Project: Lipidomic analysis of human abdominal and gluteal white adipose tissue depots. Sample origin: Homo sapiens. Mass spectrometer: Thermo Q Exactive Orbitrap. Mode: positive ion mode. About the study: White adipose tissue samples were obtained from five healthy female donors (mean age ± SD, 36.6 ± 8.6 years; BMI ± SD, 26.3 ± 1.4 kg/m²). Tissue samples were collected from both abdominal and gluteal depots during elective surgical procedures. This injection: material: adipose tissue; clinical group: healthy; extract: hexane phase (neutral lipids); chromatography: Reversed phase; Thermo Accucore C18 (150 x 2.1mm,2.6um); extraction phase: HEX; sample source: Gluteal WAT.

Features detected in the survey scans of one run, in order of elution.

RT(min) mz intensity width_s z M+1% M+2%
20.91 912.8012 5.3e6 23 1 67 -
20.91 892.8156 4.7e6 26 - - -
20.95 886.7861 1.0e7 21 1 61 -
20.95 834.7550 9.4e6 16 1 66 -
20.95 801.6954 5.6e6 13 1 53 -
20.95 888.7293 2.6e6 24 - - -
21.00 950.8176 9.7e6 16 1 64 -
21.00 847.7598 2.3e6 29 - - -
21.04 926.8178 2.6e8 16 1 64 -
21.04 914.8173 7.8e7 24 1 60 24
21.04 589.5199 2.4e6 24 1 41 -
21.04 919.7725 1.9e6 21 - - -
21.04 882.7916 1.6e6 42 - - -
21.09 862.7874 1.2e9 16 1 60 19
21.09 867.7419 2.7e7 16 1 60 20
21.09 931.7731 6.1e6 16 1 64 23
21.09 563.5042 5.3e6 21 1 47 11
21.09 883.7159 2.9e6 16 1 57 -
21.09 845.7606 1.7e6 10 - - -
21.13 810.7559 6.3e7 16 1 53 15
21.13 860.7712 1.7e7 16 1 65 -
21.13 978.8485 4.6e6 24 1 57 30
21.13 832.7770 4.1e6 18 1 59 -
21.13 820.7414 2.1e6 37 - - -
21.13 815.7114 1.8e6 10 1 55 -
21.13 935.7285 1.7e6 13 1 58 -
21.17 891.8120 2.5e7 31 - - -
21.17 893.7571 1.3e7 13 1 64 18
21.17 808.7394 5.4e6 10 1 53 -
21.17 925.8049 5.2e6 13 - - -
21.17 846.7556 3.1e6 31 - - -
21.17 806.7614 2.7e6 26 1 74 -
21.17 780.7445 2.6e6 13 1 55 -
21.17 858.7927 2.6e6 16 - - -
21.17 934.8218 1.7e6 10 1 49 -
21.22 836.7718 5.8e8 10 1 57 16
21.22 841.7272 1.7e7 10 1 55 17
21.22 940.8332 1.1e7 13 1 72 24
21.22 537.4887 3.2e6 13 1 31 -
21.22 909.8132 2.4e6 10 - - -
21.22 837.6924 2.2e6 8 - - -
21.30 907.7723 3.7e7 16 1 58 17
21.30 923.7516 3.1e6 16 1 59 -
21.35 902.9124 1.8e7 18 1 63 -
21.35 902.8935 1.0e7 16 1 50 -
21.35 902.6731 3.6e6 13 1 70 -
21.35 902.6467 2.1e6 13 - - -
21.39 902.8187 3.1e9 18 1 62 21
21.39 603.5357 1.8e7 29 1 45 9
21.39 885.7969 3.2e6 18 - - -
21.43 928.8322 1.1e8 16 1 64 25
21.61 876.8035 2.8e9 21 1 60 19
21.61 859.7755 4.7e6 21 1 49 -
21.61 877.6913 4.2e6 23 - - -
21.61 877.6648 2.9e6 16 1 34 -
21.65 897.7298 2.4e6 37 - - -
21.74 952.8331 1.6e6 21 - - -
21.78 577.5201 2.0e7 31 1 40 9
21.78 858.7919 4.5e6 31 - - -
21.78 851.9004 2.3e6 18 - - -
21.82 850.7879 1.7e9 18 1 59 19
21.82 833.7571 2.0e6 10 1 48 -
21.87 855.7423 2.1e7 26 1 61 22
21.87 806.7610 1.9e6 18 1 35 -
21.87 871.7163 1.9e6 31 1 59 -
21.91 888.8013 1.9e7 21 1 64 -
21.96 916.8331 1.2e8 29 1 63 -
21.96 881.7573 2.2e7 42 1 64 20
21.96 884.8071 4.6e6 16 1 53 -
22.00 832.7768 4.6e6 16 1 45 -
22.00 940.8327 1.7e6 16 1 53 -
22.04 824.7719 4.9e8 13 1 56 17
22.04 551.5045 9.6e6 29 1 40 7
22.04 825.6940 1.8e6 10 - - -
22.09 862.7868 7.6e7 16 1 57 -
22.09 829.7269 1.4e7 16 1 56 20
22.09 834.7926 1.4e7 24 1 59 17
22.09 942.8483 6.7e6 29 1 62 -
22.09 914.8169 6.2e6 18 1 44 -
22.09 867.7461 2.1e6 16 1 62 -
22.13 890.8179 7.8e8 16 1 62 20
22.13 954.8488 3.1e7 16 1 67 -
22.13 910.8225 3.3e6 18 1 64 -
22.13 963.7603 2.0e6 16 1 77 -
22.17 895.7726 2.7e7 16 1 60 20
22.17 918.8403 2.7e7 29 1 27 6
22.17 860.8083 1.4e7 18 1 68 -
22.17 890.7263 4.9e6 16 1 66 -
22.17 890.8905 3.2e6 13 1 62 -
22.17 591.5360 3.1e6 21 1 46 -
22.17 980.8632 2.7e6 29 1 66 -
22.17 911.7478 2.4e6 13 1 58 -
22.22 838.7873 1.0e8 13 1 57 18
22.22 808.7768 1.4e7 16 1 56 16
22.22 874.7866 1.3e7 42 1 66 -
22.22 848.7715 7.6e6 45 1 58 -
22.22 900.8018 6.5e6 42 - - -
22.22 921.7880 4.5e6 24 1 65 24
22.22 843.7435 4.0e6 10 1 82 26
22.22 822.7551 3.3e6 42 1 48 -
